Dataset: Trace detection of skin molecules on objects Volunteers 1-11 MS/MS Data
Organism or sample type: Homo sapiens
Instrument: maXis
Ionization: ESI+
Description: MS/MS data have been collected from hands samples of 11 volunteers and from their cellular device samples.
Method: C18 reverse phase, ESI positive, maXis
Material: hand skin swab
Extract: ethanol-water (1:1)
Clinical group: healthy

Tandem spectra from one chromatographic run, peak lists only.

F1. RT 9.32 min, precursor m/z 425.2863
msms = {218.922: 25.6, 226.939: 12.4, 288.155: 24.8, 324.884: 35.7, 354.915: 24.0, 355.223: 31.8, 376.324: 27.9, 377.355: 27.9, 423.374: 46.5, 425.283: 100.0}

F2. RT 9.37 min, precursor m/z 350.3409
msms = {97.100: 14.9, 109.098: 17.3, 110.842: 8.8, 123.112: 14.6, 135.118: 17.6, 163.168: 18.8, 209.186: 13.1, 216.931: 9.4, 227.221: 13.7, 233.047: 11.9, 249.228: 12.2, 265.146: 10.0, 321.313: 9.7, 347.817: 7.6, 348.326: 5.8, 348.359: 5.2, 350.343: 100.0}

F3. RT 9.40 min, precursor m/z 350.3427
msms = {90.988: 15.5, 97.063: 13.5, 97.096: 11.8, 107.078: 3.3, 121.103: 14.8, 137.132: 11.2, 163.150: 9.5, 221.185: 14.1, 224.197: 16.1, 241.039: 10.5, 246.230: 10.9, 305.120: 17.4, 305.154: 11.5, 309.257: 15.5, 321.315: 16.1, 330.342: 9.9, 331.203: 12.5, 350.341: 100.0}

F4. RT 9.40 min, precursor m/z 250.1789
msms = {184.895: 24.0, 243.891: 33.1, 247.839: 22.3, 250.176: 100.0}

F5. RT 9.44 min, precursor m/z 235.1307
msms = {137.060: 24.1, 189.877: 19.0, 235.131: 100.0}

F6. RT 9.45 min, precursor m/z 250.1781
msms = {229.047: 40.6, 233.172: 36.0, 250.181: 100.0}

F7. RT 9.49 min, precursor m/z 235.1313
msms = {107.966: 36.3, 136.149: 13.7, 201.305: 4.8, 222.357: 22.6, 235.130: 100.0}

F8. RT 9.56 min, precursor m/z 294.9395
msms = {75.057: 17.9, 90.976: 36.2, 141.045: 20.2, 158.963: 57.6, 158.990: 33.1, 226.951: 100.0, 227.948: 16.7, 244.068: 16.0, 260.204: 9.3}

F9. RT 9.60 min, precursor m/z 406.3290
msms = {121.099: 3.2, 135.005: 3.9, 136.007: 4.8, 194.201: 3.5, 200.189: 3.5, 204.959: 5.2, 226.950: 3.8, 276.224: 2.8, 283.883: 3.6, 293.146: 4.5, 297.167: 3.2, 360.324: 22.0, 361.331: 6.1, 361.363: 3.7, 368.192: 4.3, 380.351: 3.7, 385.125: 3.6, 387.232: 4.3, 389.109: 4.1, 392.348: 3.3, 404.314: 5.8, 406.330: 100.0}

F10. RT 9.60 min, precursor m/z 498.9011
msms = {90.979: 14.0, 105.071: 9.6, 121.009: 11.1, 154.031: 9.3, 158.963: 17.0, 165.099: 12.0, 226.953: 100.0, 228.950: 12.8, 239.962: 11.5, 268.257: 8.6, 292.969: 10.1, 294.936: 22.4, 295.004: 11.3, 350.176: 12.8, 362.926: 46.2, 364.933: 9.3, 379.374: 8.1, 388.856: 13.0, 430.916: 20.1, 434.322: 8.4, 461.272: 9.6, 496.396: 12.8}

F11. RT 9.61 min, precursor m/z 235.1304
msms = {115.206: 47.9, 235.130: 100.0}

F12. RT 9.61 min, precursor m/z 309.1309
msms = {106.955: 33.6, 107.972: 27.4, 170.086: 31.5, 226.956: 24.0, 289.141: 31.5, 291.123: 37.0, 309.129: 100.0}

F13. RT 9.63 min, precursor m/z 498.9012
msms = {90.975: 8.5, 105.077: 7.8, 109.910: 8.9, 120.869: 10.4, 147.084: 7.6, 155.938: 6.5, 158.961: 20.6, 184.803: 8.5, 212.913: 8.3, 226.952: 100.0, 227.956: 12.0, 228.956: 7.8, 230.920: 7.4, 263.128: 6.5, 294.933: 7.4, 362.929: 8.9, 438.240: 7.4, 455.400: 8.0, 460.427: 6.9, 497.097: 8.3, 497.281: 8.7, 497.376: 6.5}

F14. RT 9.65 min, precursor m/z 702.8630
msms = {158.964: 28.6, 226.951: 85.0, 255.223: 13.1, 430.909: 38.7, 467.831: 14.8, 498.900: 38.3, 566.874: 20.9, 632.498: 13.1, 633.820: 14.1, 669.457: 20.9, 671.193: 15.5, 674.851: 14.1, 690.017: 15.7, 690.456: 15.3, 692.898: 17.8, 696.248: 13.6, 698.986: 32.6, 699.486: 100.0, 699.716: 18.1, 699.996: 39.0, 700.496: 42.5, 700.995: 24.4}

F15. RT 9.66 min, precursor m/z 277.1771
msms = {266.008: 25.0, 274.133: 15.6, 277.178: 100.0}

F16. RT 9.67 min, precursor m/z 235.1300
msms = {150.348: 43.8, 192.898: 31.2, 196.444: 25.0, 205.839: 41.1, 235.133: 100.0}

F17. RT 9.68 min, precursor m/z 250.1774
msms = {184.776: 22.7, 202.206: 3.5, 229.044: 22.1, 250.180: 100.0}

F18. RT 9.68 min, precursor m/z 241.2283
msms = {196.118: 94.2, 198.218: 100.0, 219.016: 88.3, 241.227: 98.1}

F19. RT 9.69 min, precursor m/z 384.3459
msms = {97.062: 19.4, 100.078: 26.7, 110.112: 22.0, 111.118: 21.1, 114.092: 26.7, 125.128: 17.7, 128.110: 14.7, 158.957: 18.5, 175.145: 17.2, 193.080: 15.9, 205.919: 15.5, 221.229: 23.3, 226.957: 17.2, 247.247: 14.2, 249.913: 17.7, 321.310: 14.2, 338.339: 100.0, 339.348: 62.9, 340.353: 17.7, 382.207: 19.8, 382.312: 16.8, 382.444: 17.2}

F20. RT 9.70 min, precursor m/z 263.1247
msms = {124.085: 38.4, 219.133: 18.8, 242.294: 13.8, 259.970: 16.7, 263.128: 100.0}

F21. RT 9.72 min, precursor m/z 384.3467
msms = {97.059: 17.3, 111.117: 14.9, 142.119: 20.1, 149.146: 14.1, 170.159: 19.3, 199.183: 12.9, 204.925: 11.6, 221.220: 11.6, 234.933: 13.3, 237.219: 16.1, 283.287: 17.3, 286.759: 16.9, 303.310: 13.7, 318.013: 17.3, 321.313: 31.7, 322.319: 15.7, 336.199: 14.9, 338.145: 12.9, 338.344: 100.0, 338.848: 13.3, 339.349: 46.6, 340.335: 15.3}

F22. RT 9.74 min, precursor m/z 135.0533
msms = {106.719: 34.4, 123.307: 53.8, 135.052: 100.0}

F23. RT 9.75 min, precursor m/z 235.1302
msms = {153.866: 17.0, 174.026: 20.9, 212.902: 18.3, 223.088: 12.4, 235.129: 100.0}

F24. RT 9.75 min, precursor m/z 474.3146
msms = {90.975: 55.9, 153.011: 86.4, 158.970: 100.0, 159.121: 88.1, 200.961: 69.5, 226.971: 69.5, 262.906: 69.5, 270.986: 89.8, 311.946: 55.9, 345.237: 47.5, 360.310: 54.2, 383.368: 47.5, 389.883: 84.8, 396.223: 47.5, 406.327: 84.8, 406.375: 52.5, 407.337: 76.3, 428.396: 94.9, 432.221: 74.6, 457.326: 59.3, 472.247: 57.6, 474.316: 54.2}

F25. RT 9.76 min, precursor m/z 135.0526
msms = {79.066: 13.6, 88.038: 20.2, 101.881: 19.8, 121.090: 17.7, 135.054: 100.0}

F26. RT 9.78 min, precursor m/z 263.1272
msms = {135.051: 100.0, 139.026: 14.3, 222.189: 97.6, 241.030: 71.4, 261.014: 92.9}

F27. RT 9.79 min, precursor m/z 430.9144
msms = {85.019: 4.7, 90.978: 13.6, 117.129: 6.5, 148.921: 5.3, 158.964: 20.4, 179.947: 4.1, 199.872: 6.4, 226.904: 4.6, 226.952: 100.0, 227.956: 6.7, 294.933: 10.1, 301.117: 6.3, 311.296: 7.2, 339.337: 4.4, 362.925: 28.4, 384.353: 6.3, 388.196: 6.2, 423.323: 5.1, 428.309: 5.0, 428.377: 6.4, 429.228: 5.8, 429.324: 4.6}

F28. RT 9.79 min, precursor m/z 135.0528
msms = {106.109: 26.7, 107.060: 30.4, 135.054: 100.0}

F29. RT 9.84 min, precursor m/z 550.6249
msms = {158.965: 14.5, 216.946: 13.8, 219.039: 15.2, 255.230: 19.7, 259.079: 11.1, 264.263: 12.1, 278.182: 14.2, 296.338: 11.4, 298.336: 19.7, 300.923: 12.8, 325.057: 11.8, 392.191: 13.8, 413.133: 10.7, 430.947: 19.0, 451.863: 13.5, 481.314: 12.8, 485.100: 14.5, 531.406: 12.8, 536.521: 14.2, 544.808: 10.7, 547.434: 16.6, 550.627: 100.0}

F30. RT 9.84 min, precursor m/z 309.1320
msms = {106.955: 30.8, 107.967: 32.2, 176.086: 11.9, 243.944: 25.2, 307.141: 25.2, 309.132: 100.0}
